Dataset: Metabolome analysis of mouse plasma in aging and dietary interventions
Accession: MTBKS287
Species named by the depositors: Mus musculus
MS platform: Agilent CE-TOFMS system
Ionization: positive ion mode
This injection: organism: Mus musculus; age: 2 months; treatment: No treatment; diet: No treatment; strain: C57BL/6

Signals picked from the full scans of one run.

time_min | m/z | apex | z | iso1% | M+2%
14.03 | 67.021 | 3.3e3 | - | - | -
14.04 | 93.050 | 4.0e3 | - | - | -
14.05 | 66.277 | 7.1e3 | - | - | -
14.05 | 66.620 | 4.5e3 | - | - | -
14.08 | 66.681 | 4.1e3 | - | - | -
14.09 | 64.016 | 2.4e3 | - | - | -
14.10 | 297.238 | 2.6e3 | 1 | 24 | -
14.11 | 66.954 | 3.2e3 | - | - | -
14.11 | 251.073 | 2.6e3 | - | - | -
14.12 | 55.037 | 9.8e3 | - | - | -
14.12 | 66.000 | 8.8e3 | - | - | -
14.12 | 251.080 | 2.2e3 | - | - | -
14.14 | 125.039 | 2.3e3 | - | - | -
14.15 | 162.995 | 3.5e3 | - | - | -
14.17 | 107.072 | 3.3e3 | - | - | -
14.19 | 65.780 | 1.2e4 | - | - | -
14.19 | 66.945 | 3.2e3 | - | - | -
14.19 | 267.228 | 2.3e3 | - | - | -
14.20 | 66.160 | 1.2e4 | - | - | -
14.20 | 66.427 | 5.6e3 | - | - | -
14.20 | 184.170 | 2.9e3 | - | - | -
14.21 | 97.172 | 3.7e3 | - | - | -
14.21 | 487.366 | 2.9e3 | - | - | -
14.22 | 66.282 | 7.0e3 | - | - | -
14.23 | 66.024 | 8.7e3 | - | - | -
14.23 | 93.050 | 4.7e3 | - | - | -
14.23 | 66.964 | 3.1e3 | - | - | -
14.23 | 243.187 | 2.9e3 | 2 | 35 | -
14.24 | 385.298 | 2.4e3 | - | - | -
14.27 | 66.908 | 3.3e3 | - | - | -
14.27 | 182.038 | 2.4e3 | - | - | -
14.28 | 64.020 | 2.6e3 | - | - | -
14.28 | 201.117 | 2.4e3 | - | - | -
14.31 | 203.085 | 3.4e3 | - | - | -
14.33 | 218.141 | 2.5e3 | - | - | -
14.34 | 203.078 | 3.2e3 | - | - | -
14.37 | 66.249 | 7.5e3 | - | - | -
14.37 | 66.785 | 3.8e3 | - | - | -
14.38 | 165.008 | 2.8e3 | - | - | -
14.38 | 117.010 | 2.6e3 | - | - | -
14.40 | 65.902 | 9.7e3 | - | - | -
14.40 | 288.254 | 6.2e3 | - | - | -
14.41 | 199.079 | 2.3e3 | - | - | -
14.43 | 66.230 | 8.3e3 | - | - | -
14.44 | 66.917 | 3.3e3 | - | - | -
14.45 | 66.507 | 5.0e3 | - | - | -
14.47 | 68.021 | 4.0e3 | - | - | -
14.47 | 125.039 | 2.5e3 | - | - | -
14.47 | 64.961 | 2.5e3 | - | - | -
14.48 | 182.033 | 2.8e3 | - | - | -
14.49 | 162.991 | 3.5e3 | - | - | -
14.50 | 413.323 | 3.6e3 | - | - | -
14.50 | 101.009 | 2.6e3 | - | - | -
14.52 | 311.254 | 4.5e3 | - | - | -
14.52 | 83.149 | 2.4e3 | - | - | -
14.53 | 487.358 | 3.0e3 | - | - | -
14.55 | 116.986 | 4.7e3 | - | - | -
14.55 | 117.010 | 2.9e3 | - | - | -
14.55 | 201.112 | 2.3e3 | - | - | -
14.59 | 65.902 | 9.7e3 | - | - | -
14.59 | 93.050 | 4.1e3 | - | - | -
14.60 | 66.324 | 6.3e3 | - | - | -
14.60 | 67.432 | 2.5e3 | - | - | -
14.61 | 107.072 | 3.4e3 | - | - | -
14.62 | 66.028 | 8.4e3 | - | - | -
14.62 | 385.290 | 2.5e3 | - | - | -
14.62 | 203.083 | 2.3e3 | - | - | -
14.65 | 355.280 | 5.8e3 | - | - | -
14.65 | 162.995 | 4.5e3 | - | - | -
14.65 | 135.028 | 3.8e3 | - | - | -
14.65 | 67.470 | 2.3e3 | - | - | -
14.67 | 93.053 | 3.9e3 | - | - | -
14.69 | 107.069 | 3.8e3 | - | - | -
14.70 | 66.841 | 3.6e3 | - | - | -
14.70 | 413.330 | 3.3e3 | 1 | 36 | -
14.70 | 487.365 | 3.1e3 | - | - | -
14.73 | 66.328 | 6.2e3 | - | - | -
14.73 | 216.196 | 3.9e3 | 1 | 21 | -
14.73 | 297.238 | 2.8e3 | - | - | -
14.75 | 232.155 | 3.6e3 | - | - | -
14.77 | 116.997 | 4.8e3 | - | - | -
14.77 | 311.260 | 4.0e3 | - | - | -
14.77 | 267.234 | 2.2e3 | - | - | -
14.78 | 413.323 | 3.3e3 | - | - | -
14.78 | 67.016 | 3.0e3 | - | - | -
14.80 | 129.033 | 1.2e4 | - | - | -
14.80 | 65.986 | 8.6e3 | - | - | -
14.80 | 68.022 | 3.8e3 | - | - | -
14.80 | 83.149 | 2.3e3 | - | - | -
14.81 | 66.160 | 1.2e4 | - | - | -
14.81 | 107.072 | 3.3e3 | - | - | -
14.81 | 64.975 | 2.6e3 | - | - | -
14.81 | 297.244 | 2.4e3 | - | - | -
14.81 | 67.455 | 2.3e3 | - | - | -
14.82 | 66.973 | 3.2e3 | - | - | -
14.83 | 104.071 | 5.3e3 | - | - | -
14.83 | 66.653 | 4.2e3 | - | - | -
14.84 | 93.051 | 4.0e3 | - | - | -
14.84 | 66.921 | 3.3e3 | - | - | -
14.85 | 66.281 | 7.2e3 | - | - | -
14.88 | 244.097 | 2.7e3 | - | - | -
14.91 | 68.019 | 4.2e3 | - | - | -
14.92 | 162.995 | 3.6e3 | - | - | -
14.93 | 66.644 | 4.2e3 | - | - | -
14.93 | 251.079 | 2.3e3 | - | - | -
14.94 | 83.149 | 2.4e3 | - | - | -
14.95 | 267.228 | 2.5e3 | - | - | -
14.97 | 66.314 | 6.4e3 | - | - | -
14.97 | 197.229 | 2.2e3 | - | - | -
14.98 | 316.286 | 3.1e3 | - | - | -
14.99 | 68.024 | 4.0e3 | - | - | -
15.00 | 66.258 | 7.6e3 | - | - | -
15.00 | 413.330 | 3.1e3 | - | - | -
15.00 | 385.297 | 2.3e3 | - | - | -
15.01 | 66.747 | 3.9e3 | - | - | -
15.03 | 68.075 | 2.7e3 | - | - | -
15.04 | 101.009 | 3.0e3 | - | - | -
15.05 | 219.054 | 4.6e3 | - | - | -
15.05 | 135.028 | 4.3e3 | - | - | -
15.05 | 84.962 | 3.1e3 | - | - | -
15.05 | 137.032 | 3.0e3 | - | - | -
15.05 | 182.032 | 2.5e3 | - | - | -
15.08 | 311.254 | 4.3e3 | - | - | -
15.08 | 67.162 | 3.5e3 | - | - | -
15.08 | 297.239 | 2.5e3 | - | - | -
15.11 | 65.968 | 8.7e3 | - | - | -
15.12 | 66.455 | 5.2e3 | - | - | -
15.12 | 182.038 | 2.5e3 | - | - | -
15.13 | 425.219 | 7.0e3 | - | - | -
15.14 | 116.996 | 4.8e3 | - | - | -
15.14 | 164.984 | 2.3e3 | - | - | -
15.15 | 66.181 | 1.2e4 | - | - | -
15.15 | 165.014 | 2.8e3 | - | - | -
15.15 | 64.018 | 2.5e3 | - | - | -
15.15 | 201.112 | 2.4e3 | - | - | -
15.17 | 151.094 | 4.9e3 | - | - | -
15.19 | 66.160 | 1.3e4 | - | - | -
15.19 | 201.117 | 2.2e3 | - | - | -
15.20 | 129.032 | 1.3e4 | - | - | -
15.20 | 66.432 | 5.5e3 | - | - | -
15.20 | 68.023 | 3.9e3 | - | - | -
15.21 | 66.352 | 6.2e3 | - | - | -
15.22 | 66.988 | 3.0e3 | - | - | -
15.22 | 251.073 | 2.5e3 | - | - | -
15.24 | 311.260 | 4.3e3 | - | - | -
15.24 | 117.010 | 2.7e3 | - | - | -
15.24 | 64.980 | 2.7e3 | - | - | -
15.24 | 64.914 | 2.3e3 | - | - | -
15.25 | 83.149 | 2.4e3 | - | - | -
15.27 | 66.596 | 4.6e3 | - | - | -
15.27 | 182.032 | 3.0e3 | - | - | -
15.27 | 64.016 | 2.5e3 | - | - | -
15.27 | 223.101 | 2.4e3 | - | - | -
15.28 | 116.986 | 4.0e3 | - | - | -
15.29 | 87.081 | 2.4e3 | - | - | -
15.30 | 66.230 | 7.9e3 | - | - | -
15.30 | 413.323 | 3.7e3 | - | - | -
15.30 | 66.950 | 3.3e3 | - | - | -
15.31 | 65.963 | 9.0e3 | - | - | -
15.31 | 66.700 | 4.1e3 | - | - | -
15.31 | 487.358 | 2.8e3 | - | - | -
15.33 | 107.063 | 4.8e3 | - | - | -
15.33 | 297.238 | 2.7e3 | - | - | -
15.34 | 246.210 | 4.7e3 | - | - | -
15.34 | 162.995 | 3.8e3 | - | - | -
15.34 | 240.145 | 3.5e3 | - | - | -
15.35 | 66.653 | 4.3e3 | - | - | -
15.35 | 137.032 | 2.5e3 | - | - | -
15.37 | 487.365 | 2.8e3 | - | - | -
15.37 | 182.038 | 2.5e3 | - | - | -
15.37 | 67.441 | 2.3e3 | - | - | -
15.38 | 93.053 | 3.6e3 | - | - | -
15.38 | 165.015 | 2.5e3 | - | - | -
15.38 | 67.361 | 2.4e3 | - | - | -
15.39 | 67.233 | 2.8e3 | - | - | -
15.41 | 129.029 | 1.2e4 | - | - | -
15.41 | 66.719 | 4.0e3 | - | - | -
15.41 | 487.358 | 2.9e3 | - | - | -
15.42 | 97.203 | 2.8e3 | - | - | -
15.44 | 72.081 | 7.5e3 | - | - | -
15.44 | 68.020 | 4.4e3 | - | - | -
15.45 | 252.180 | 6.9e3 | - | - | -
15.45 | 140.071 | 3.4e3 | - | - | -
15.47 | 65.766 | 1.3e4 | - | - | -
15.48 | 183.215 | 2.3e3 | - | - | -
15.52 | 67.333 | 2.5e3 | - | - | -
15.53 | 267.234 | 2.4e3 | - | - | -
15.54 | 117.010 | 2.6e3 | - | - | -
15.59 | 66.465 | 5.2e3 | - | - | -
15.59 | 93.050 | 4.3e3 | - | - | -
15.59 | 67.238 | 2.8e3 | - | - | -
15.59 | 87.079 | 2.6e3 | - | - | -
15.59 | 183.211 | 2.3e3 | - | - | -
15.59 | 201.117 | 2.3e3 | - | - | -
15.60 | 129.033 | 1.2e4 | - | - | -
15.60 | 125.039 | 2.8e3 | - | - | -
15.62 | 66.775 | 3.8e3 | - | - | -
15.62 | 67.026 | 3.2e3 | - | - | -
15.62 | 68.079 | 2.8e3 | - | - | -
15.62 | 297.245 | 2.5e3 | - | - | -
